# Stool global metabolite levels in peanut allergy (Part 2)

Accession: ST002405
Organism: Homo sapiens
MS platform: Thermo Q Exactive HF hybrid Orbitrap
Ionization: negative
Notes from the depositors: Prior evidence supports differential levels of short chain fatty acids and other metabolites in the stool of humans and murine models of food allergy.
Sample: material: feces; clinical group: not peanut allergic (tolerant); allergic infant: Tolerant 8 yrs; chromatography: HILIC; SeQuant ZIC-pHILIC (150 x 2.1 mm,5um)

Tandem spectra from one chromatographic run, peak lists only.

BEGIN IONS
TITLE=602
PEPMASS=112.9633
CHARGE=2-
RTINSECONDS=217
68.9947 999
END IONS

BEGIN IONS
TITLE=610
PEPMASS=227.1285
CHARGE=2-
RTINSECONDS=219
59.0128 403
68.9947 135
98.0000 10
107.8888 9
112.9846 238
139.0751 8
167.1068 26
183.1387 193
209.1179 29
227.1288 999
END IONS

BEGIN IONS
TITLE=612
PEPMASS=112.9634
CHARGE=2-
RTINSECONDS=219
68.9947 999
END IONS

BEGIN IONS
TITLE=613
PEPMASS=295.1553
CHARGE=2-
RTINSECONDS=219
59.0125 23
94.0651 40
95.0365 37
97.0160 61
109.0522 53
120.0809 241
123.0678 72
124.0759 842
164.0713 40
232.6142 65
245.1671 82
253.1715 93
255.1511 50
257.1663 491
287.1401 78
289.1560 378
295.1566 999
341.1509 142
378.2565 58
422.2462 127
465.2276 24
466.2371 96
END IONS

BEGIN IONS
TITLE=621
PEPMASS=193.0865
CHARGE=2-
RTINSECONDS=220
106.0411 13
121.0286 18
149.0603 66
149.0966 32
155.4243 7
175.0761 169
193.0868 999
END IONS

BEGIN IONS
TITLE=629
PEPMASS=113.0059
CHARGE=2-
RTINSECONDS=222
68.9947 999
END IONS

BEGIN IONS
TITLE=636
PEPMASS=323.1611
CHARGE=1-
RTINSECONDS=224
121.0525 31
136.0760 999
137.0602 101
261.1614 432
305.1498 41
323.1603 81
END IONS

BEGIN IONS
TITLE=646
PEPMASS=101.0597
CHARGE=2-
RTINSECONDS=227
96.2320 5
96.2380 5
101.0599 999
END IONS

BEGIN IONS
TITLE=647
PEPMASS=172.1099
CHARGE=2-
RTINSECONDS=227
76.1878 10
77.9508 8
79.6076 8
79.6126 8
79.6749 9
83.2676 11
83.3404 9
83.4079 9
88.0393 131
91.3827 12
96.2320 9
100.0752 42
102.0545 12
116.0709 69
130.0866 103
133.2246 9
141.0907 9
161.1956 8
163.1040 29
172.1104 999
257.1753 41
271.1906 8
END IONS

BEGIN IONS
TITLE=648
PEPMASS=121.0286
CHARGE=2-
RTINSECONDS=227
83.9537 6
83.9660 5
92.0258 15
93.0335 20
108.0208 21
121.0287 999
132.9109 6
END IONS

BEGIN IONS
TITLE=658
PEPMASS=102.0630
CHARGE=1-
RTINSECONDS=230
58.9400 9
79.8866 10
79.9272 11
96.1031 9
102.0632 999
END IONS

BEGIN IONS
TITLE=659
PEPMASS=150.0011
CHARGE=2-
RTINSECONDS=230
108.0445 71
122.0062 7
150.0013 999
END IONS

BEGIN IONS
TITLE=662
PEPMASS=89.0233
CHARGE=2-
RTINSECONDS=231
58.9406 23
59.8356 17
64.4213 23
64.6754 14
71.0123 23
73.0659 16
76.7079 17
79.9188 20
83.4141 16
87.0073 17
87.4559 20
89.0234 999
91.6393 23
91.6726 18
91.7171 18
96.1949 20
100.8223 16
101.0366 18
END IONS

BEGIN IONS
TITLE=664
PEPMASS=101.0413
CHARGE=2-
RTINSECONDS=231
101.0599 999
END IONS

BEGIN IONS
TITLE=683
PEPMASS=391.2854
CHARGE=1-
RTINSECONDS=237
391.2864 999
END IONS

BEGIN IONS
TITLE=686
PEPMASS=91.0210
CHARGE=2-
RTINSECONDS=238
59.9662 103
74.9898 999
75.9610 45
91.0212 165
93.0004 700
END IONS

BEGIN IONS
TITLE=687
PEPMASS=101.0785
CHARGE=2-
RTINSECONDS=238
70.6990 999
80.5111 845
107.8822 810
END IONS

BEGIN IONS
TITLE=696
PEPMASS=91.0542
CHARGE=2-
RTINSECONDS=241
59.9663 109
74.9897 999
75.9612 40
91.0542 29
93.0004 703
END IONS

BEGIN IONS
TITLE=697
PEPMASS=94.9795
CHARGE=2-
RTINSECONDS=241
76.9690 999
94.9796 397
END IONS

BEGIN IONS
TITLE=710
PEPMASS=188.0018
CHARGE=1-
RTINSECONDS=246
79.9563 170
80.9643 8
108.0446 146
123.0316 9
124.0396 57
126.0632 7
188.0021 999
END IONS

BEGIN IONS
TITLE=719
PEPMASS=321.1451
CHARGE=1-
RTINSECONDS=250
112.0393 33
122.0603 61
124.0394 32
124.0758 62
134.0598 43
136.0760 999
137.0601 143
138.0554 149
138.0919 63
166.0864 44
173.1174 48
184.0610 80
259.1458 602
259.1792 45
277.1549 53
303.1367 67
321.1441 104
END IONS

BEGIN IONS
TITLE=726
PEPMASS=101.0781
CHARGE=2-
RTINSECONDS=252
77.0353 999
80.5571 938
84.2647 906
END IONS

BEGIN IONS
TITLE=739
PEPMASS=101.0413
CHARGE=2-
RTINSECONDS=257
101.0598 999
END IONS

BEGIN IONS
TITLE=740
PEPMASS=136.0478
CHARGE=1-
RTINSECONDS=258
83.9105 260
92.0572 999
107.8791 306
133.0962 406
END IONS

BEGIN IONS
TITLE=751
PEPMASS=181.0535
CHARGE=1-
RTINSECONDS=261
79.9563 487
80.9642 36
181.0536 999
END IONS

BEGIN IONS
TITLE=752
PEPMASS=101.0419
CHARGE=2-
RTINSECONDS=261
101.0599 999
END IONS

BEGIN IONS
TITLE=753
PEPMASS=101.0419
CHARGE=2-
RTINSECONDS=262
84.0666 999
END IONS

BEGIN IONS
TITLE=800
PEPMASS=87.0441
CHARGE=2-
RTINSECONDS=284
51.9332 12
54.0990 12
54.1263 13
58.4742 12
58.9356 22
64.4159 16
68.5805 13
73.6437 11
73.6486 20
73.6726 16
76.8236 14
76.8824 26
76.8870 19
76.9267 17
76.9784 19
77.9444 17
80.3393 18
84.0531 14
84.1127 15
87.0442 999
96.2290 18
END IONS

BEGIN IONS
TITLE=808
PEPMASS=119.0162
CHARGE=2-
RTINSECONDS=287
53.8028 558
54.1311 591
58.9392 626
70.6849 541
70.7002 555
70.7315 683
73.7230 860
76.7819 648
76.8609 702
77.0484 752
77.1429 664
84.1824 552
84.1877 713
85.5393 651
86.3670 999
92.4130 611
96.8807 582
119.0158 693
123.7149 594
125.3611 579
125.7295 589
133.0887 610
END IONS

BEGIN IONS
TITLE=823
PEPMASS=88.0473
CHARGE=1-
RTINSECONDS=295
76.9519 7
77.9445 6
88.0475 999
END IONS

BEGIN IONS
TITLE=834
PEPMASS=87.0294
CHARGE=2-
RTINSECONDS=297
87.0442 999
END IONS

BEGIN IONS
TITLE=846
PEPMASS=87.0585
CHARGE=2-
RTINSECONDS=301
87.0442 999
END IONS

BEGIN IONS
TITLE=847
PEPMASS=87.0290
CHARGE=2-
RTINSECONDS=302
87.0442 999
END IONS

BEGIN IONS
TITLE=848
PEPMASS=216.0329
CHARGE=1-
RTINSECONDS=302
79.9563 202
80.9642 265
136.0396 21
200.0017 17
201.0100 639
216.0336 999
END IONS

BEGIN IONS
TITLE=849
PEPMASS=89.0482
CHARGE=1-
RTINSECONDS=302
58.9353 17
76.8948 20
83.8828 18
89.0483 999
END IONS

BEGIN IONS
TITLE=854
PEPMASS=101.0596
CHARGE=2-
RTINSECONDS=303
56.9947 28
60.9918 9
70.6954 5
73.8248 5
76.9967 6
77.0707 5
101.0598 999
END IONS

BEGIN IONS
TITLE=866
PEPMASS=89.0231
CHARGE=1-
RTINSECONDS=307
76.9492 20
84.0624 22
89.0234 999
END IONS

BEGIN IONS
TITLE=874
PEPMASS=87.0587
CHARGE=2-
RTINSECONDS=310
70.6944 999
84.1963 931
END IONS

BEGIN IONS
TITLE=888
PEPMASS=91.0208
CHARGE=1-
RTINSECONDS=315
59.9662 103
74.9897 999
75.9611 41
91.0211 166
END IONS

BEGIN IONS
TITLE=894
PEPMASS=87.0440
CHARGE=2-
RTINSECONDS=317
87.0442 999
END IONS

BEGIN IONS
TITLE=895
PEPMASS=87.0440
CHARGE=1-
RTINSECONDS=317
77.9400 6
87.0442 999
END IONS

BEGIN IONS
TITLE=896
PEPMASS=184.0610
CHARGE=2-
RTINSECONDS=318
69.0333 28
70.0287 42
83.0494 45
84.0443 48
96.0446 107
98.0601 44
112.0397 19
125.0475 24
140.0710 832
166.0501 53
184.0612 999
END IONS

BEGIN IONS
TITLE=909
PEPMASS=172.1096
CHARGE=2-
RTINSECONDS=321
70.6926 7
73.7576 6
73.7734 6
77.0212 7
80.3581 6
84.0576 7
88.0041 7
88.0393 19
96.8266 6
100.9639 7
128.1072 9
133.0919 6
141.0916 9
155.2404 8
163.1044 11
172.1103 999
181.1152 8
183.4079 6
183.4237 6
257.1761 53
299.5522 6
300.3252 9
END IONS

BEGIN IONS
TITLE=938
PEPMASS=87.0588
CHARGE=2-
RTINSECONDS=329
86.3603 5
87.0442 999
END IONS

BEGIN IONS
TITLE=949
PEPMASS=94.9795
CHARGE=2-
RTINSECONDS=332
76.9690 999
94.9796 419
END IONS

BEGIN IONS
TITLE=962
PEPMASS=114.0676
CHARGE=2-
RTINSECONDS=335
71.0124 457
76.4501 140
76.5897 141
79.9057 194
80.0800 114
85.0282 668
91.7225 108
101.2200 106
107.8672 157
127.0756 999
132.8660 134
141.0908 163
220.7591 138
END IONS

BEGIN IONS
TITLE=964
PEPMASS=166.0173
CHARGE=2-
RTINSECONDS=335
79.9563 470
80.9641 24
122.0603 19
138.0549 9
166.0175 999
END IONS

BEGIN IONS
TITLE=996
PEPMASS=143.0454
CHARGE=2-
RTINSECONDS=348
58.0286 21
58.9325 16
64.4109 15
70.6902 20
76.3301 26
76.3347 21
79.7572 21
79.7622 21
83.3681 22
83.4254 23
83.4307 24
86.3580 18
91.4320 18
91.5588 17
98.0237 117
99.0552 27
101.1499 16
110.9837 16
111.0189 33
113.0345 81
133.3247 19
143.0454 999
END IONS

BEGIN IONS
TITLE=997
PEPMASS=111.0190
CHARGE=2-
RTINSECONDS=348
52.6100 22
54.1265 24
58.9343 22
67.4947 25
73.5330 21
76.2458 26
77.9400 28
79.6718 26
83.4187 24
87.2322 25
87.4258 24
93.6269 23
101.0375 23
107.8737 48
111.0191 999
124.4987 22
END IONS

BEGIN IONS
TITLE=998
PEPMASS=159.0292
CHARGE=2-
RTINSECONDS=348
54.1263 8
57.0335 176
59.0126 39
69.0335 46
71.0490 30
72.9922 10
77.9411 11
83.0839 7
83.2549 7
85.0285 81
87.0436 7
95.6861 7
96.2196 9
97.0285 56
101.0229 10
113.0237 60
115.0392 234
121.7812 9
133.1501 7
141.0179 25
141.0550 8
159.0293 999
END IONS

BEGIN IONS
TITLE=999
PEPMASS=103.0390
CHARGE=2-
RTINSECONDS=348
57.0335 696
70.2933 23
76.9257 28
76.9312 30
80.4611 28
87.0356 23
87.7525 22
103.0392 999
END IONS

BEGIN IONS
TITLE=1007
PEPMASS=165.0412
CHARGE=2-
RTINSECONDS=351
65.9973 20
79.9562 16
80.9642 346
108.0194 153
126.0300 69
149.0090 18
165.0413 999
END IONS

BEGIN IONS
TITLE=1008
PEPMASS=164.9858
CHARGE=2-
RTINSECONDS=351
64.9691 24
65.9975 53
79.9565 50
80.9642 999
108.0194 438
121.0645 30
126.0301 165
149.0090 48
164.9861 578
END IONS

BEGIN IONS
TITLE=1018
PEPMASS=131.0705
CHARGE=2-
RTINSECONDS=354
53.0214 19
54.1256 22
56.1106 17
57.0334 88
71.0492 260
73.9701 17
77.1331 24
77.1584 18
77.1788 23
84.3033 25
84.3087 18
84.3379 17
85.0649 791
86.3629 24
87.0803 73
88.0908 19
113.0596 132
129.0549 65
131.0706 999
133.1435 21
END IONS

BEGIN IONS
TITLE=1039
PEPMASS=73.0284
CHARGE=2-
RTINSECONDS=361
73.0285 999
END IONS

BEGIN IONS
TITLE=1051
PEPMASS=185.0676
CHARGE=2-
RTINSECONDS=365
59.0241 33
98.0112 148
112.0267 20
113.0347 135
125.0348 234
142.0615 999
185.0660 44
END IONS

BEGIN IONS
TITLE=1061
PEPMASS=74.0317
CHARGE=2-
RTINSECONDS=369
73.7670 5
74.0318 999
END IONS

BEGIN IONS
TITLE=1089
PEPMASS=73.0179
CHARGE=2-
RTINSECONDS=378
73.0285 999
END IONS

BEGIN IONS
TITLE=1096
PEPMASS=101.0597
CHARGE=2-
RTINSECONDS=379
54.1226 14
56.9947 114
57.0331 17
58.1408 11
58.9309 9
60.9918 62
64.4093 13
70.6853 12
73.6911 11
73.9380 12
73.9423 11
74.1946 9
77.0935 12
77.9337 12
80.5185 13
85.1821 12
86.3529 11
88.3361 11
96.9895 10
101.0598 999
END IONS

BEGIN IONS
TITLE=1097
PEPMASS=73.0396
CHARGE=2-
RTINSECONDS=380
73.0285 999
END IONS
